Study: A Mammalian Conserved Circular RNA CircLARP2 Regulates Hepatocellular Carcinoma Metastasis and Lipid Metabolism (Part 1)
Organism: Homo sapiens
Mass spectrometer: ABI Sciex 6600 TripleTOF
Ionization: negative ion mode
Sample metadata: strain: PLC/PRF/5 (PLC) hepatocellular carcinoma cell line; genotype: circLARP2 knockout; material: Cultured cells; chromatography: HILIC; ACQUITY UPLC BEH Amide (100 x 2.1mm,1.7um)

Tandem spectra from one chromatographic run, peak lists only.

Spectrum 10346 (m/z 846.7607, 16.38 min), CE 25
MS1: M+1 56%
mz,intensity
115.0064,90
138.8218,97
241.9503,94
691.1727,100
745.9597,98

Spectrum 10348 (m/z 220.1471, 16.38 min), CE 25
mz,intensity
88.4957,10
136.5969,10
220.1473,100

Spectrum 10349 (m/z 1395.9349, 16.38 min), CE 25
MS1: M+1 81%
mz,intensity
152.9953,38
227.2018,21
253.2184,100
255.2335,33
281.2491,61
389.2108,28
417.2429,9
803.4286,23
829.4365,11
1395.9381,62

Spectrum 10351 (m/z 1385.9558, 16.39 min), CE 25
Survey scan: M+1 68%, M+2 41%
mz,intensity
78.9583,33
152.9955,63
253.2177,100
267.2335,41
279.2352,18
281.2505,30
389.2133,28
407.2228,18
643.4374,12
671.4662,17

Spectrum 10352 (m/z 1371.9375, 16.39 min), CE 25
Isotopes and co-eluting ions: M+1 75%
mz,intensity
78.9581,24
152.9954,34
253.2184,100
281.2503,19
301.9042,15
389.2106,28
407.2216,14
643.4410,14
671.4672,15
1371.9399,11

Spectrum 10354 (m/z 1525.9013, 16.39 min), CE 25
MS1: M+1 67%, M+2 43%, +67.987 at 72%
mz,intensity
88.7266,71
92.1724,76
139.4520,84
294.2791,88
467.1998,85
759.6359,85
1051.4460,100

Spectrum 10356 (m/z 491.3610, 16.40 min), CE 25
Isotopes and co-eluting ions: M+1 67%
mz,intensity
218.8219,38
301.9480,100

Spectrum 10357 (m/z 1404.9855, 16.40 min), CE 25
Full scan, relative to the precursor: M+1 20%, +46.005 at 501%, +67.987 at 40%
mz,intensity
78.9582,92
152.9956,82
253.2190,90
254.2209,100
281.2492,48
282.2541,53
283.2545,37
673.4798,31
674.4806,29
1405.0037,37

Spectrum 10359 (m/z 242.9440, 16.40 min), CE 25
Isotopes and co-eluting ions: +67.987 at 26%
mz,intensity
146.9609,22
174.9561,100

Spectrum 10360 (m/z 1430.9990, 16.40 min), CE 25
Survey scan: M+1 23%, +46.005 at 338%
mz,intensity
78.9582,93
152.9956,100
253.2184,41
254.2227,48
279.2332,51
280.2368,46
281.2480,89
282.2517,64
283.2552,33
1431.0017,35

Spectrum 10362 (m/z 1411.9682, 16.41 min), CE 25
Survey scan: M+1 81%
mz,intensity
78.9583,52
152.9955,100
253.2185,87
267.2338,55
279.2341,71
281.2509,63
389.2117,27
403.2285,19
415.2279,28
1411.9631,19

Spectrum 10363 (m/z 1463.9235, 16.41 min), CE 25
mz,intensity
78.9582,69
152.9953,81
253.2181,60
267.2337,50
279.2337,100
281.2491,88
305.2506,38
415.2307,24
417.2445,25
491.3205,20

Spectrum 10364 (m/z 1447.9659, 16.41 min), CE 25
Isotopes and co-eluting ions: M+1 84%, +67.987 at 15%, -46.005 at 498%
mz,intensity
152.9954,35
253.2181,70
279.2339,66
281.2495,100
389.2118,17
415.2265,17
417.2429,14
829.4445,23
855.4567,25
1447.9661,56

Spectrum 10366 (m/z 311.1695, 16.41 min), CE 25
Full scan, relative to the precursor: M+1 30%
mz,intensity
144.1808,5
174.9561,38
223.0404,12
241.0515,7
247.0452,4
267.0301,6
301.8966,5
311.1694,100

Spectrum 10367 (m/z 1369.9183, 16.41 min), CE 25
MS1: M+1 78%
mz,intensity
110.7105,35
122.4689,34
179.2311,40
230.3190,35
253.2195,61
301.9509,100

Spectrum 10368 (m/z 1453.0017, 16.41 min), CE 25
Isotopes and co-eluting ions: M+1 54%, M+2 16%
mz,intensity
78.9582,35
152.9955,61
279.2340,100
280.2377,30
281.2495,60
282.2527,21
415.2278,31
433.2380,12
697.4869,19
698.4855,18

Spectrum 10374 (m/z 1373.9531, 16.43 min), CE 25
mz,intensity
78.9582,42
152.9955,67
227.2020,27
253.2180,100
255.2338,44
281.2498,67
389.2115,35
645.4509,19
671.4695,18
1373.9487,20

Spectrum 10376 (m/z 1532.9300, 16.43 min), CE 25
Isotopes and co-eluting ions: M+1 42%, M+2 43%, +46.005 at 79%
mz,intensity
112.8825,58
145.6171,58
178.8812,59
253.2190,87
301.9508,100

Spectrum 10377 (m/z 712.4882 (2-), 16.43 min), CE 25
mz,intensity
80.1752,13
124.8924,15
137.9466,13
140.0174,13
152.9956,14
154.9197,14
253.2184,46
279.2340,46
281.2489,100
597.5369,15

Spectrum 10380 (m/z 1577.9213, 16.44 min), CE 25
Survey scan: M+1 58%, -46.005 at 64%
mz,intensity
215.1503,100
440.2364,54

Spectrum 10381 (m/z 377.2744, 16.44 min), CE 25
mz,intensity
79.4593,86
106.7392,89
267.8021,100

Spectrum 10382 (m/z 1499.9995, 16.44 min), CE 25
mz,intensity
89.8844,53
271.1165,45
281.2501,100
287.7372,56

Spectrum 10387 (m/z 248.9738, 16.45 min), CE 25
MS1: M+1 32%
mz,intensity
112.9850,9
230.0091,1
248.9740,100

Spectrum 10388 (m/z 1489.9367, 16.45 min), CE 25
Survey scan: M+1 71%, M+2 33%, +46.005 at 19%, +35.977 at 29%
mz,intensity
78.9580,18
152.9959,69
253.2183,100
279.2341,40
281.2487,89
301.8992,37
870.6704,20
882.5618,20
1097.8738,19
1421.9514,65

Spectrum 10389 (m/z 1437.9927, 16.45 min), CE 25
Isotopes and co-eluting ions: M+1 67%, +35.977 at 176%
mz,intensity
78.9582,56
152.9949,98
253.2182,93
267.2343,61
279.2333,88
281.2494,100
305.2478,18
389.2104,31
415.2297,29
417.2448,28

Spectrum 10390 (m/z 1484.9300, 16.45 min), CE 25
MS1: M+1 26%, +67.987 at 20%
mz,intensity
170.1013,70
320.3109,72
344.9440,75
354.4066,90
402.3029,79
436.9953,100
451.5226,74
478.1870,76
670.5433,82
1460.7537,87

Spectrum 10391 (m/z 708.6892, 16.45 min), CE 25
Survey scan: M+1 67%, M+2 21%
mz,intensity
85.1674,79
90.4355,80
241.0873,100
304.2351,84
332.3744,86

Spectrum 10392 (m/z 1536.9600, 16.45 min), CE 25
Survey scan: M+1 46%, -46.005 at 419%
mz,intensity
75.1015,40
78.6886,39
82.7185,44
86.4352,49
87.5170,50
112.2754,50
150.2906,48
301.9048,100
614.0634,49
727.4159,44

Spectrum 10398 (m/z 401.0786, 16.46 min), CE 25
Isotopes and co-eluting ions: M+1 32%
mz,intensity
173.8614,23
301.9517,58
313.1002,45
331.1097,100
357.0915,65

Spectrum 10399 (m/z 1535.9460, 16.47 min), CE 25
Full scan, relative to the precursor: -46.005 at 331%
mz,intensity
111.5802,51
334.1871,56
344.9445,56
436.9971,100
948.5343,58
1000.8402,75

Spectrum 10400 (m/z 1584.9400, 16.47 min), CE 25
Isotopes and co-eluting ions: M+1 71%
mz,intensity
117.0142,73
253.2184,83
257.9774,80
279.2340,74
281.2509,93
546.5488,100
858.4505,88

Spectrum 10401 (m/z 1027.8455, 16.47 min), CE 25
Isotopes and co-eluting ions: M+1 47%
mz,intensity
124.8363,29
168.0429,44
168.1395,26
224.0056,25
283.2656,49
683.5527,42
967.8240,100

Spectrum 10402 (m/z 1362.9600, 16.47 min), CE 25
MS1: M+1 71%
mz,intensity
78.9580,65
152.9948,100
227.2024,56
255.2323,51
281.2496,74
303.1472,54
379.2264,55
543.7624,62
1239.8445,68

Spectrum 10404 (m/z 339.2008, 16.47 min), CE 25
mz,intensity
116.8639,6
148.0729,6
339.2006,100

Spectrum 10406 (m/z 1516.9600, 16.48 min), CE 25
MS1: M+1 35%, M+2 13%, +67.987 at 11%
mz,intensity
78.9582,20
152.9957,34
253.2177,60
254.2205,17
279.2340,56
281.2497,100
282.2537,28
829.4346,24
856.4635,16
1448.9572,85

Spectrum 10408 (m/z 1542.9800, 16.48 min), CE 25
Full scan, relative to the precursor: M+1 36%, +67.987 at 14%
mz,intensity
145.8895,30
152.9961,33
279.2325,100
280.2391,43
281.2504,94
342.7827,32
735.3351,34
799.5415,32
972.5631,32
1474.9862,91

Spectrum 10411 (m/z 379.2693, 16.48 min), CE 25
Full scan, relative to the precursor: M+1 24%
mz,intensity
138.0754,19
174.9558,100
178.8817,20
372.6526,19

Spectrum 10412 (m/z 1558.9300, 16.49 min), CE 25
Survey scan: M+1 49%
mz,intensity
80.5638,75
152.9945,100
221.5644,76
322.6382,77
529.2028,79

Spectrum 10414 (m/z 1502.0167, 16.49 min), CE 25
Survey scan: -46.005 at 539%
mz,intensity
78.9582,34
152.9954,54
215.0098,56
252.6994,24
281.2495,100
417.2404,35
572.2968,24

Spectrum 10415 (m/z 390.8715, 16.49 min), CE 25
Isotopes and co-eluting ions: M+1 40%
mz,intensity
96.0229,34
202.9295,100
223.1435,40
335.9222,37

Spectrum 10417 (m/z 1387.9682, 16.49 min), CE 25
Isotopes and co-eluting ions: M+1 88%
mz,intensity
78.9582,52
152.9956,94
227.2016,19
241.2180,29
253.2182,100
267.2347,33
281.2496,89
389.2110,37
671.4679,22
1387.9619,24

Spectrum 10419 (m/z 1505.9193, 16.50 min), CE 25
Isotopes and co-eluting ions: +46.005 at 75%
mz,intensity
108.2683,31
127.6051,34
140.5461,31
253.2182,59
281.2515,100
367.8651,35

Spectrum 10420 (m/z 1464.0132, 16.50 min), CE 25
mz,intensity
78.9580,20
152.9957,69
227.2259,14
253.2184,47
254.8425,13
267.2335,31
279.2345,74
281.2491,100
329.2330,14
417.2441,29

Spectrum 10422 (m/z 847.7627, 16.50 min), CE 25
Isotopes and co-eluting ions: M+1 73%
mz,intensity
91.3780,81
287.4711,92
294.7738,73
627.0896,100

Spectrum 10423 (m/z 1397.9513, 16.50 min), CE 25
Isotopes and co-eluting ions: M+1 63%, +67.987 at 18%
mz,intensity
78.9581,36
152.9956,54
253.2184,100
279.2343,45
281.2514,32
301.9021,19
389.2142,37
415.2269,17
669.4566,13
1397.9393,23

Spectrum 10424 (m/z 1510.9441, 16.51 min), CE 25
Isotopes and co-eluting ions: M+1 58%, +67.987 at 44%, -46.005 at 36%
mz,intensity
280.4435,51
288.9192,53
344.9471,79
366.3605,52
436.9982,100
796.1410,50
1009.5092,55
1322.3226,46
1510.9517,72

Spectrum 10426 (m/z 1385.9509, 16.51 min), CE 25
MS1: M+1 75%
mz,intensity
78.9583,31
152.9961,58
154.9764,17
253.2176,100
267.2340,40
279.2341,21
281.2490,35
389.2147,41
708.1965,20

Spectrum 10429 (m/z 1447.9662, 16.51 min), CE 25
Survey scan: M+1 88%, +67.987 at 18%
mz,intensity
152.9956,41
253.2179,67
279.2342,69
281.2496,100
389.2108,15
415.2261,15
417.2430,13
829.4452,23
855.4596,19
1447.9694,58

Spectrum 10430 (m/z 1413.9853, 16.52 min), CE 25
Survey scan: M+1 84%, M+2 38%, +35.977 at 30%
mz,intensity
78.9582,49
152.9955,76
253.2181,100
267.2339,67
281.2496,100
389.2113,37
403.2271,26
417.2430,23
671.4693,29
685.4853,25

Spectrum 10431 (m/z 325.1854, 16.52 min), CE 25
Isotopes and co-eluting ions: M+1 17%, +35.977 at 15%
mz,intensity
125.0721,2
139.0629,3
153.1932,3
184.1242,2
243.8623,3
325.1852,100

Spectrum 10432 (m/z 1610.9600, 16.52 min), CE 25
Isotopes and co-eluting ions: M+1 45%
mz,intensity
86.6353,60
148.2386,60
217.8429,74
281.2500,100
439.7405,56
831.1557,54
890.7089,63
1174.5858,59
1474.9972,78

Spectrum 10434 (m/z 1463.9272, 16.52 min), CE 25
mz,intensity
78.9582,22
152.9952,55
253.2181,37
267.2328,36
279.2335,37
281.2487,100
301.9528,22
303.2352,27
415.2283,18
417.2411,32

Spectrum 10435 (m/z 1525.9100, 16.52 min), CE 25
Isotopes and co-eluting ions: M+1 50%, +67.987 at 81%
mz,intensity
144.6286,88
148.2258,94
186.4683,94
211.4135,95
296.1698,87
336.3328,92
369.6771,91
428.2970,87
556.3550,100
625.5972,89

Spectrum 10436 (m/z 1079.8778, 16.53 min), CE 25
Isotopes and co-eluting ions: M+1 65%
mz,intensity
168.0427,78
307.9175,71
450.6958,65
467.2983,62
649.0446,75
1019.8483,100

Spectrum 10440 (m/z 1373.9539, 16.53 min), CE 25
mz,intensity
78.9582,40
152.9953,71
227.2022,24
253.2178,100
255.2339,40
281.2495,61
389.2108,28
391.2281,19
671.4695,19
1373.9526,19

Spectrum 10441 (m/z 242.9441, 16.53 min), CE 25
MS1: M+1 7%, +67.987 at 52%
mz,intensity
146.9608,26
148.9562,2
174.9559,100

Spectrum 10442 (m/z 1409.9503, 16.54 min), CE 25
mz,intensity
78.9582,23
152.9958,48
216.0104,21
241.2191,34
247.8995,20
253.2177,92
255.2334,29
267.2326,36
281.2502,79
1409.9515,100

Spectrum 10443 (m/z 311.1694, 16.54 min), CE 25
mz,intensity
146.9604,8
174.9559,90
178.8630,3
197.8521,3
223.0408,9
241.0512,11
242.9426,4
267.0305,10
311.1694,100

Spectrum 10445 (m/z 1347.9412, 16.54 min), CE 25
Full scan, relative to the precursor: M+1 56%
mz,intensity
152.9957,83
180.8804,62
215.2225,92
227.2035,90
253.2169,100
281.2503,75
514.3794,72
579.7009,70
639.1248,78
994.0867,79

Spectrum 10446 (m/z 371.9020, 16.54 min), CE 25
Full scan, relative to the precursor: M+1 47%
mz,intensity
82.3953,88
135.9627,100
